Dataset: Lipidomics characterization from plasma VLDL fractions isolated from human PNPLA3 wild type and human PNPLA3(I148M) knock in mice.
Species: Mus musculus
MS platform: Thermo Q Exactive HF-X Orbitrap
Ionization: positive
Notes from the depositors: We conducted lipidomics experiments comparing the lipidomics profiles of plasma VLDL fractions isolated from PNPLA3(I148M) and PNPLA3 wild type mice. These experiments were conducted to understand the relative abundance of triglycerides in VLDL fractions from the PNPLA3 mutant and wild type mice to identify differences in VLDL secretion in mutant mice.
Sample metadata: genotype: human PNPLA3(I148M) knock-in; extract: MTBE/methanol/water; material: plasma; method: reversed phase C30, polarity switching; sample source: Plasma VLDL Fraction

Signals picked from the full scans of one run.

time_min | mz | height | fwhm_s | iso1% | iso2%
19.51 | 295.2244 | 1.3e5 | 9 | - | -
19.51 | 660.6099 | 1.2e5 | 19 | - | -
19.51 | 235.1916 | 1.2e5 | 7 | - | -
19.53 | 264.1811 | 1.2e5 | 18 | - | -
19.54 | 353.1933 | 1.5e5 | 10 | - | -
19.54 | 248.1869 | 1.5e5 | 24 | - | -
19.54 | 991.8705 | 1.1e5 | 5 | - | -
19.56 | 577.5683 | 1.4e5 | 11 | - | -
19.56 | 265.1266 | 1.2e5 | 7 | - | -
19.56 | 240.1809 | 1.0e5 | 4 | - | -
19.57 | 288.9219 | 1.6e5 | 36 | - | -
19.57 | 265.1326 | 1.5e5 | 24 | - | -
19.59 | 477.4784 | 1.7e5 | 56 | - | -
19.59 | 483.2722 | 1.5e5 | 52 | - | -
19.59 | 419.3152 | 1.3e5 | 19 | - | -
19.59 | 381.3406 | 1.3e5 | 14 | - | -
19.59 | 258.1562 | 1.2e5 | 13 | - | -
19.59 | 367.1712 | 1.1e5 | 8 | - | -
19.60 | 297.2034 | 1.2e5 | 9 | - | -
19.61 | 476.3070 | 1.4e5 | 6 | - | -
19.61 | 240.1531 | 1.3e5 | 21 | - | -
19.61 | 230.2480 | 1.1e5 | 9 | - | -
19.61 | 270.1559 | 1.1e5 | 4 | - | -
19.63 | 279.1578 | 1.6e5 | 18 | - | -
19.63 | 320.2560 | 1.5e5 | 13 | - | -
19.63 | 323.2191 | 1.5e5 | 34 | - | -
19.63 | 210.0986 | 1.4e5 | 17 | - | -
19.63 | 299.2193 | 1.0e5 | 11 | - | -
19.64 | 751.6333 | 1.8e5 | 108 | - | -
19.64 | 564.5550 | 1.5e5 | 18 | - | -
19.64 | 241.0696 | 1.4e5 | 70 | - | -
19.64 | 444.1865 | 1.2e5 | 6 | - | -
19.66 | 746.6613 | 1.4e5 | 10 | - | -
19.66 | 430.3644 | 1.3e5 | 59 | - | -
19.67 | 384.3474 | 1.7e5 | 167 | - | -
19.67 | 263.1867 | 1.7e5 | 51 | - | -
19.69 | 740.5786 | 1.8e5 | 79 | - | -
19.69 | 743.6780 | 1.7e5 | 21 | - | -
19.69 | 620.5986 | 1.7e5 | 28 | - | -
19.69 | 725.6883 | 1.5e5 | 28 | - | -
19.69 | 496.3850 | 1.5e5 | 32 | - | -
19.69 | 409.3718 | 1.5e5 | 7 | - | -
19.69 | 338.1081 | 1.5e5 | 32 | - | -
19.69 | 791.6915 | 1.2e5 | 7 | - | -
19.69 | 497.4248 | 1.2e5 | 20 | - | -
19.69 | 343.1538 | 1.2e5 | 8 | - | -
19.69 | 309.1675 | 1.1e5 | 9 | - | -
19.70 | 315.1775 | 3.1e5 | 527 | - | -
19.70 | 241.0957 | 2.9e5 | 115 | - | -
19.70 | 252.1811 | 2.0e5 | 419 | - | -
19.70 | 605.6005 | 1.8e5 | 15 | - | -
19.70 | 229.1048 | 1.6e5 | 86 | - | -
19.70 | 265.1266 | 1.3e5 | 4 | - | -
19.70 | 531.5256 | 1.2e5 | 7 | - | -
19.70 | 392.2881 | 1.2e5 | 11 | - | -
19.70 | 267.1435 | 1.2e5 | 6 | - | -
19.70 | 240.1081 | 1.1e5 | 18 | - | -
19.70 | 321.1663 | 1.0e5 | 8 | - | -
19.72 | 453.3982 | 1.8e5 | 57 | - | -
19.72 | 735.6383 | 1.6e5 | 67 | - | -
19.72 | 294.2278 | 1.5e5 | 11 | - | -
19.72 | 203.1505 | 1.5e5 | 10 | - | -
19.72 | 302.2338 | 1.4e5 | 11 | - | -
19.72 | 211.1441 | 1.2e5 | 12 | - | -
19.72 | 329.1571 | 1.1e5 | 14 | - | -
19.72 | 265.1773 | 1.1e5 | 12 | - | -
19.75 | 562.5758 | 1.9e5 | 121 | - | -
19.75 | 360.3238 | 1.6e5 | 82 | - | -
19.75 | 281.1723 | 1.6e5 | 76 | - | -
19.75 | 216.1596 | 1.4e5 | 18 | - | -
19.75 | 286.2376 | 1.2e5 | 26 | - | -
19.76 | 369.2978 | 2.6e5 | 268 | - | -
19.76 | 337.1604 | 1.8e5 | 38 | - | -
19.76 | 275.1467 | 1.4e5 | 29 | - | -
19.76 | 637.6250 | 1.4e5 | 25 | - | -
19.76 | 364.3055 | 1.2e5 | 16 | - | -
19.76 | 321.2036 | 1.2e5 | 8 | - | -
19.78 | 590.6068 | 1.5e5 | 38 | - | -
19.78 | 230.1752 | 1.5e5 | 85 | - | -
19.79 | 245.1362 | 1.5e5 | 51 | - | -
19.79 | 201.1235 | 1.4e5 | 11 | - | -
19.79 | 373.1833 | 1.4e5 | 41 | - | -
19.80 | 231.1451 | 2.9e5 | 333 | - | -
19.80 | 814.7151 | 1.5e5 | 26 | - | -
19.82 | 248.0454 | 2.9e5 | 139 | - | -
19.82 | 968.7713 | 2.5e5 | 5 | - | -
19.82 | 277.0694 | 1.5e5 | 11 | - | -
19.83 | 311.1827 | 1.9e5 | 165 | - | -
19.83 | 766.7183 | 1.7e5 | 26 | - | -
19.83 | 453.3982 | 1.6e5 | 7 | - | -
19.83 | 340.3324 | 1.5e5 | 32 | - | -
19.83 | 228.1457 | 1.5e5 | 16 | - | -
19.83 | 262.0504 | 1.2e5 | 4 | - | -
19.85 | 212.1758 | 1.3e5 | 6 | - | -
19.85 | 282.1917 | 1.2e5 | 10 | - | -
19.85 | 686.6554 | 1.2e5 | 11 | - | -
19.86 | 385.2927 | 2.5e5 | 79 | - | -
19.86 | 325.1984 | 2.0e5 | 195 | - | -
19.86 | 272.1857 | 1.6e5 | 48 | - | -
19.86 | 277.2021 | 1.3e5 | 21 | - | -
